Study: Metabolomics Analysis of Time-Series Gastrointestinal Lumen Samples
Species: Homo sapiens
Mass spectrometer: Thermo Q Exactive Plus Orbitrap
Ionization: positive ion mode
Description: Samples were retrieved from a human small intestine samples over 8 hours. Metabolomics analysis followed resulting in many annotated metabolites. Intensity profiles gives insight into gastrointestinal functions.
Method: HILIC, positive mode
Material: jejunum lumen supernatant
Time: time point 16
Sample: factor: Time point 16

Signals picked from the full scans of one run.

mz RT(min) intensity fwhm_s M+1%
163.0393 1.35 8.5e5 2 9
884.1712 1.35 2.6e5 2 -
74.0966 1.36 2.1e6 16 -
144.0658 1.36 1.1e6 2 10
209.0928 1.36 2.7e5 2 -
144.1022 1.37 7.8e5 3 5
258.2071 1.37 7.0e5 2 -
124.0872 1.37 4.0e5 15 -
240.1964 1.37 3.8e5 2 -
265.0496 1.37 2.6e6 2 8
168.0659 1.37 1.3e6 2 8
293.0809 1.37 4.6e5 2 -
386.0549 1.37 3.8e5 2 -
282.0761 1.37 2.8e5 2 -
214.0335 1.38 5.6e5 19 13
451.1026 1.39 5.5e5 2 -
134.0604 1.40 3.2e5 2 -
337.0925 1.41 1.1e6 2 16
374.1276 1.41 7.8e5 2 -
163.0393 1.41 7.0e5 7 -
417.0495 1.41 5.2e5 3 16
61.0465 1.41 4.8e5 2 -
331.1295 1.41 4.5e5 3 -
319.0818 1.41 4.1e5 2 -
245.1755 1.41 3.0e5 2 -
208.1704 1.41 5.7e5 2 -
180.1751 1.41 5.3e5 2 -
266.1732 1.41 5.2e5 2 -
134.0637 1.41 3.6e5 3 -
61.0475 1.41 2.8e5 2 -
163.1484 1.41 2.6e5 2 -
198.0589 1.42 1.4e6 2 10
508.0589 1.42 4.3e5 4 28
278.0157 1.42 3.7e5 2 -
428.1019 1.42 3.4e5 4 20
295.0425 1.42 3.3e5 2 -
77.0388 1.43 1.4e6 6 -
422.0761 1.43 1.2e6 3 18
370.0964 1.43 9.5e5 2 16
322.1674 1.43 9.4e5 2 -
290.1394 1.43 5.2e5 3 -
294.1360 1.43 5.0e5 2 -
405.0495 1.43 4.0e5 2 -
372.1122 1.43 2.9e5 2 -
525.0857 1.43 2.8e5 3 17
368.1349 1.45 4.7e5 2 -
351.1083 1.45 4.1e5 2 -
242.9962 1.45 3.7e5 4 -
92.0371 1.45 2.8e5 8 -
438.3586 1.45 7.6e5 2 26
451.1027 1.46 8.1e5 2 21
286.0388 1.46 3.6e5 2 -
354.1194 1.46 3.5e5 2 -
412.2451 1.47 1.4e6 2 21
319.1296 1.47 1.3e6 4 -
457.3031 1.47 6.1e5 2 -
302.1031 1.47 4.3e5 4 -
462.1072 1.47 3.5e5 2 -
266.1029 1.47 2.8e5 3 -
74.0966 1.48 2.0e6 4 -
124.0760 1.49 3.4e5 5 -
110.0602 1.49 3.1e5 1 -
260.0230 1.49 1.1e6 2 -
321.1453 1.49 9.9e5 2 -
322.1433 1.49 5.5e5 2 -
449.0759 1.49 3.8e5 2 -
304.1186 1.49 3.3e5 3 -
110.0603 1.50 1.8e6 1 -
266.0813 1.50 1.3e6 2 -
277.0860 1.50 1.3e6 2 -
261.2180 1.50 1.3e6 1 -
180.0660 1.50 1.0e6 2 -
383.0918 1.50 8.3e5 2 -
169.0976 1.50 6.5e5 2 -
254.0099 1.50 5.7e5 2 -
273.0547 1.50 5.3e5 2 -
62.2623 1.50 4.3e5 2 -
214.0359 1.50 3.5e5 10 -
347.1611 1.50 3.4e5 2 -
170.1543 1.50 3.2e5 2 -
463.2483 1.50 2.6e5 2 -
62.2633 1.50 2.6e5 2 -
465.3044 1.51 2.0e6 2 -
289.1190 1.51 1.7e6 3 21
453.3698 1.51 1.2e6 1 -
593.3349 1.51 8.1e5 2 -
253.1341 1.51 5.8e5 3 23
448.0919 1.51 5.7e5 2 -
518.3520 1.51 4.7e5 2 -
184.1337 1.52 2.4e6 2 -
202.1443 1.52 1.7e6 2 -
331.1296 1.52 1.0e6 2 -
595.3507 1.52 9.0e5 1 -
599.2875 1.52 6.9e5 2 44
539.2664 1.52 5.1e5 2 -
478.1981 1.52 4.4e5 2 -
532.3315 1.52 4.4e5 2 -
195.1136 1.52 3.8e5 2 -
495.3327 1.52 3.5e5 2 -
598.2802 1.52 3.4e5 2 -
